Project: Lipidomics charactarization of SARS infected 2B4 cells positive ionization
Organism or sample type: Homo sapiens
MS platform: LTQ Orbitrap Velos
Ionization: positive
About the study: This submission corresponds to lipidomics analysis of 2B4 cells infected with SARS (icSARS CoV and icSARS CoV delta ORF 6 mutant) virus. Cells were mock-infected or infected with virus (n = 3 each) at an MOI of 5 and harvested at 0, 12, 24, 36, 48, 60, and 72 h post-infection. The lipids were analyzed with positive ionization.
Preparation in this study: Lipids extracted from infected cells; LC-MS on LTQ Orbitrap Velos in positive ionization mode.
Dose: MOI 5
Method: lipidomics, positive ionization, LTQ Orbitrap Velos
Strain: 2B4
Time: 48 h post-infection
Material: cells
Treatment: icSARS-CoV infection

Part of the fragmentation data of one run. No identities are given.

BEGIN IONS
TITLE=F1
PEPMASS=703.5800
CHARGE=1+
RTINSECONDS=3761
184.033 999
340.286 48
364.256 161
365.269 156
685.593 203
END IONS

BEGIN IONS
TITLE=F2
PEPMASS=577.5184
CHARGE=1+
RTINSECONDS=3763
149.022 93
165.103 86
237.235 87
239.207 614
247.198 264
265.219 999
321.229 388
341.370 99
503.505 237
559.531 133
END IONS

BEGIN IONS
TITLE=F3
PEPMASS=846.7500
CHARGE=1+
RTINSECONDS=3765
184.029 999
184.971 133
549.576 45
575.633 105
661.644 251
787.686 49
827.871 41
828.792 141
829.822 61
END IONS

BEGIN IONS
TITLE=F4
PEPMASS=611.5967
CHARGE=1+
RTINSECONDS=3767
149.046 346
221.086 375
284.267 372
298.311 999
299.314 519
339.326 917
340.329 465
355.070 901
356.071 922
357.065 362
END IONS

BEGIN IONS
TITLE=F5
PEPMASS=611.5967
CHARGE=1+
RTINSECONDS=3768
283.277 136
307.357 226
339.298 224
340.292 143
355.135 853
356.044 999
357.047 403
593.657 830
594.766 232
595.861 148
END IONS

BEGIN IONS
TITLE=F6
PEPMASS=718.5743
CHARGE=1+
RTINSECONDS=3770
184.014 999
478.474 44
577.576 619
700.783 90
END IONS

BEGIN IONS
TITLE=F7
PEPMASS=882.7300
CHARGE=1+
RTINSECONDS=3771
184.007 999
282.934 128
287.007 87
621.735 69
622.647 251
623.637 96
741.794 88
795.651 154
823.653 154
865.238 100
END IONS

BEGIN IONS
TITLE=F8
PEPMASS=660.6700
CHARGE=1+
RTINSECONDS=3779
264.269 277
280.300 132
282.279 47
292.300 999
310.310 191
660.662 46
END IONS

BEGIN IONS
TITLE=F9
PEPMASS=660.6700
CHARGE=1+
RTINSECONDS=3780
264.236 134
292.277 685
310.281 61
368.389 43
630.697 160
642.698 999
END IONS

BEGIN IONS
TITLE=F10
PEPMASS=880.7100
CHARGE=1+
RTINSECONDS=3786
184.010 999
579.595 305
607.615 215
621.517 162
739.679 289
793.526 164
820.672 101
821.774 442
837.655 378
862.562 124
END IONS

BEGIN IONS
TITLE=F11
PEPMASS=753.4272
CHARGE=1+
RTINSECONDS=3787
339.980 156
361.348 536
362.285 268
364.229 126
379.392 999
392.304 799
393.296 724
482.519 117
735.686 381
736.458 370
END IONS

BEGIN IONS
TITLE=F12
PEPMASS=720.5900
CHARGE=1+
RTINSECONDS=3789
184.017 999
184.968 45
579.660 47
702.815 46
END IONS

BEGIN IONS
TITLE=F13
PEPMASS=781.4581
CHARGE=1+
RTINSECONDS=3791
339.946 142
389.377 406
407.393 999
509.473 244
510.507 185
656.650 124
721.521 284
722.533 170
763.817 160
764.513 221
END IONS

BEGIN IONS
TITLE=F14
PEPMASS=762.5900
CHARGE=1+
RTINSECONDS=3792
184.018 999
185.012 211
186.039 93
577.552 302
621.648 65
END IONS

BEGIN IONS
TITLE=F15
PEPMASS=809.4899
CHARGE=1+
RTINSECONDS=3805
340.048 128
417.495 453
435.491 999
684.851 62
685.818 52
749.604 102
750.639 70
792.574 147
END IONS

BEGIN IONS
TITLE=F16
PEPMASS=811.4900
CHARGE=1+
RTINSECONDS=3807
184.017 514
417.439 192
435.432 391
436.479 238
437.458 399
537.526 283
630.670 395
631.703 207
751.569 999
752.599 560
END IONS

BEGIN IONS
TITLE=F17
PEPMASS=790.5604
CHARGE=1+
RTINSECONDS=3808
184.054 152
519.485 62
605.626 999
649.635 107
END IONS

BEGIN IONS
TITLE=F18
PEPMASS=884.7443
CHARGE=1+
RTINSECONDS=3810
184.034 999
283.008 200
603.690 78
624.644 115
625.653 131
743.773 145
797.584 55
825.771 151
866.798 94
867.750 69
END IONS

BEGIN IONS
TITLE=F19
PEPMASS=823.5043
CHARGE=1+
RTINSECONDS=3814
183.972 220
339.953 129
431.450 507
449.414 999
523.553 149
549.522 271
550.539 203
551.537 341
552.519 168
806.662 115
END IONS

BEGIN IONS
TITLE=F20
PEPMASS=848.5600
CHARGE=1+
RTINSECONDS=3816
184.023 443
473.538 434
474.542 685
491.554 674
492.559 999
549.554 321
575.556 206
577.573 373
830.814 172
831.646 166
END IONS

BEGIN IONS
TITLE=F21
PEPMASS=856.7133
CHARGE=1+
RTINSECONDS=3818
184.022 999
715.749 67
769.551 150
770.651 62
796.708 56
797.631 61
END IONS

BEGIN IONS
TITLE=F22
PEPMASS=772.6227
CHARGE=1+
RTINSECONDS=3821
184.028 999
631.627 193
713.639 42
729.560 131
754.610 54
755.660 49
END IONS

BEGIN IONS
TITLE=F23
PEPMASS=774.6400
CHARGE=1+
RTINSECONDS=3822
184.017 999
390.256 65
633.614 103
731.524 122
END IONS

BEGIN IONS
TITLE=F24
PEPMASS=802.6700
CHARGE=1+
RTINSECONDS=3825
184.042 999
603.660 90
617.632 67
661.679 503
743.701 45
759.662 118
760.693 42
784.722 147
785.657 74
END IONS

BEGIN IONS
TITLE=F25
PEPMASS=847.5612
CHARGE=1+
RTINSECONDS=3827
184.021 612
185.021 96
321.932 137
473.519 663
491.537 999
575.548 58
662.690 56
828.804 72
829.894 76
830.622 84
END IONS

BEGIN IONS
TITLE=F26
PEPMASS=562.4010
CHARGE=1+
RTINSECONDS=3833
95.085 999
97.101 781
121.100 661
140.951 633
222.269 598
243.896 748
310.334 565
393.880 681
439.226 750
559.444 614
END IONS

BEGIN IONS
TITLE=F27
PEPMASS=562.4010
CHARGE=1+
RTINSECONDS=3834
280.290 81
306.297 77
475.051 73
502.449 116
526.623 87
534.872 69
544.431 999
545.550 309
553.079 77
553.856 85
END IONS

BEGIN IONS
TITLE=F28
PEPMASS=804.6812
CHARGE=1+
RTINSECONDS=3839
184.008 999
522.542 77
533.494 184
547.470 108
549.469 118
605.587 351
663.699 53
745.611 101
786.734 80
787.708 89
END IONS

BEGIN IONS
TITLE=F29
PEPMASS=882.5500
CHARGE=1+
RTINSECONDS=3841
184.073 999
455.197 52
511.263 41
END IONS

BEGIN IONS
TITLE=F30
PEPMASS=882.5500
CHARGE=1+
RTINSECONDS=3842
184.004 130
455.189 43
507.557 256
508.545 999
509.293 59
622.534 46
822.697 102
823.727 59
865.519 921
END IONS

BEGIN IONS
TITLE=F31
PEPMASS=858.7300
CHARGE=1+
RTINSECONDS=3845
184.018 999
185.006 73
282.966 114
599.533 60
673.671 53
696.848 53
717.739 531
771.556 54
840.829 44
841.751 100
END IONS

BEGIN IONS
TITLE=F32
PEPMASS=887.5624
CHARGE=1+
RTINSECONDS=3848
184.073 387
185.077 76
283.019 999
605.551 182
END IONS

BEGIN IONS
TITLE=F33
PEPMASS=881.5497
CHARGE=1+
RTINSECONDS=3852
184.014 63
507.559 999
621.554 98
821.733 261
822.706 219
864.519 724
END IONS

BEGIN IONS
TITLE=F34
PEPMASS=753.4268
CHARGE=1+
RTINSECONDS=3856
339.968 208
361.331 518
362.331 237
364.330 147
379.383 914
392.282 999
393.297 750
612.574 223
735.688 485
736.453 295
END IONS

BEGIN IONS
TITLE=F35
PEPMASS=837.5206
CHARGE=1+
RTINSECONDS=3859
339.994 122
445.480 543
463.470 999
652.600 82
778.664 135
820.607 80
END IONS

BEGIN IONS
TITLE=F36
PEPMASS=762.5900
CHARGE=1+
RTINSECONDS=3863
184.021 999
185.024 225
186.011 80
577.561 332
621.694 42
END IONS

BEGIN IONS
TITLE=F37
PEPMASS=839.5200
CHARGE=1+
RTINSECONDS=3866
340.009 124
445.503 496
446.459 397
463.508 999
464.515 527
465.502 993
654.691 242
779.659 183
780.633 201
822.644 243
END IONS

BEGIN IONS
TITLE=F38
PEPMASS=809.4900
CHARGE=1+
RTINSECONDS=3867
183.994 429
417.422 453
435.423 935
537.509 372
538.497 252
625.524 187
684.680 230
749.543 999
750.541 588
792.558 180
END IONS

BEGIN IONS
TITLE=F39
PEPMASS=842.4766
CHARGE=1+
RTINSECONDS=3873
184.018 447
392.274 826
451.509 473
521.548 733
523.517 473
575.513 425
657.678 412
782.785 440
824.798 438
825.767 999
END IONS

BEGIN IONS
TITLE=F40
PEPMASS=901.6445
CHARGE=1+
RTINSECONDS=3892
184.011 700
601.661 592
602.620 603
604.825 315
619.604 431
621.450 580
645.577 356
841.698 446
842.723 999
885.007 647
END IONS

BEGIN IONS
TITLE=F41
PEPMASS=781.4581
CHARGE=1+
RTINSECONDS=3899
407.403 999
509.512 798
510.496 942
522.507 440
535.521 690
536.529 722
550.521 436
721.532 498
722.534 560
764.684 422
END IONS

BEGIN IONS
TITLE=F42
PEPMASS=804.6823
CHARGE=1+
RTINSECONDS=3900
184.052 999
420.421 47
522.586 51
533.596 106
547.527 54
605.630 460
619.607 57
663.773 49
745.573 109
786.764 105
END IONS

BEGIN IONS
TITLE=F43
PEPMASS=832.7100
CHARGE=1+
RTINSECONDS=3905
184.024 999
533.492 212
535.534 102
547.517 359
561.538 815
575.558 203
691.707 111
706.558 114
815.766 247
832.699 94
END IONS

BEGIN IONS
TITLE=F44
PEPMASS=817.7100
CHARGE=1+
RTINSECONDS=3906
184.011 999
461.257 73
505.204 75
552.525 70
632.603 159
703.522 96
758.648 170
759.656 182
799.720 252
800.635 77
END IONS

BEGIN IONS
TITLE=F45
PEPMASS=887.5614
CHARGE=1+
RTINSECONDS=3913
184.073 318
185.077 55
283.019 999
605.549 191
END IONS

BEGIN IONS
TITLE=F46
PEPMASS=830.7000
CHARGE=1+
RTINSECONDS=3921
184.033 999
573.547 43
577.586 63
668.748 119
689.699 652
771.533 160
813.808 85
END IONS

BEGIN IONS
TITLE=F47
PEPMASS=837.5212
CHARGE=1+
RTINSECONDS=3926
339.977 107
445.500 474
463.478 999
537.565 63
563.601 77
565.604 71
652.601 218
777.702 100
778.686 350
820.573 99
END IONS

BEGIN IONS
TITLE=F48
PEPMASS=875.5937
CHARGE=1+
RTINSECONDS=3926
322.039 115
501.565 748
519.561 999
546.520 153
617.518 99
618.569 191
619.524 107
646.529 228
647.563 118
858.676 162
END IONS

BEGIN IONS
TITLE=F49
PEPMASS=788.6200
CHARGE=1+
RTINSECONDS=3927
184.028 999
184.984 48
603.603 582
647.676 75
729.538 63
END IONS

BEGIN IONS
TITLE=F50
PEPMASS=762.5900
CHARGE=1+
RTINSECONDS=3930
184.006 999
184.995 230
186.015 85
577.538 547
621.636 57
744.744 44
END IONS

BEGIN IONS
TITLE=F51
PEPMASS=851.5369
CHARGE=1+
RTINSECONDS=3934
459.560 634
477.538 999
551.530 485
552.614 264
577.586 683
578.585 503
579.668 250
792.702 210
833.580 290
834.626 245
END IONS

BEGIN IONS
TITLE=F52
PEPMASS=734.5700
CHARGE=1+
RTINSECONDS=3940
184.003 999
463.324 107
701.716 152
716.649 73
717.657 120
END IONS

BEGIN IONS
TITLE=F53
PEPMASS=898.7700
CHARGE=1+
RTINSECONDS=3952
550.547 230
551.558 220
576.548 129
577.574 126
599.523 124
625.557 138
626.648 109
627.578 139
653.602 106
881.838 999
END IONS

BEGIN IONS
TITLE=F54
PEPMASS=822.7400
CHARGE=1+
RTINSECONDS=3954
521.524 336
522.522 966
523.520 914
549.557 490
550.551 792
551.544 999
576.565 551
577.562 699
605.593 201
805.786 424
END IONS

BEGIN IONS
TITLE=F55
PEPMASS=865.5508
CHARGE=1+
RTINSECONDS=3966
339.995 126
473.535 657
491.519 999
806.729 74
847.797 41
848.660 117
END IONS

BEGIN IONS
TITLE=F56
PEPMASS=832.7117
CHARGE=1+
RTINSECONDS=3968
184.025 999
535.545 118
547.501 92
559.558 116
561.559 226
563.575 150
575.616 121
577.601 182
773.557 119
815.806 156
END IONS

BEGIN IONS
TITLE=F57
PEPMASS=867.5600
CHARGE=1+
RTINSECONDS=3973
339.974 124
473.533 474
474.552 352
475.561 581
491.522 755
492.568 508
493.544 999
782.636 323
808.743 219
850.660 156
END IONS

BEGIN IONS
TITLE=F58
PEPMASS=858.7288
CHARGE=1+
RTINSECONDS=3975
184.021 999
282.976 116
537.523 61
549.586 74
577.524 161
589.565 86
599.518 64
603.583 117
773.704 89
841.780 256
END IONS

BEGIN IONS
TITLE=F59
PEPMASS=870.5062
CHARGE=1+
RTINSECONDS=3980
285.173 86
313.323 99
523.519 549
549.530 483
551.554 999
597.521 539
599.534 106
625.600 210
810.690 57
853.818 976
END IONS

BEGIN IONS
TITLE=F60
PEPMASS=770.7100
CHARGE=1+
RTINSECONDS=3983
95.086 69
109.101 47
184.073 999
496.443 157
497.446 158
523.470 45
524.475 183
525.478 223
END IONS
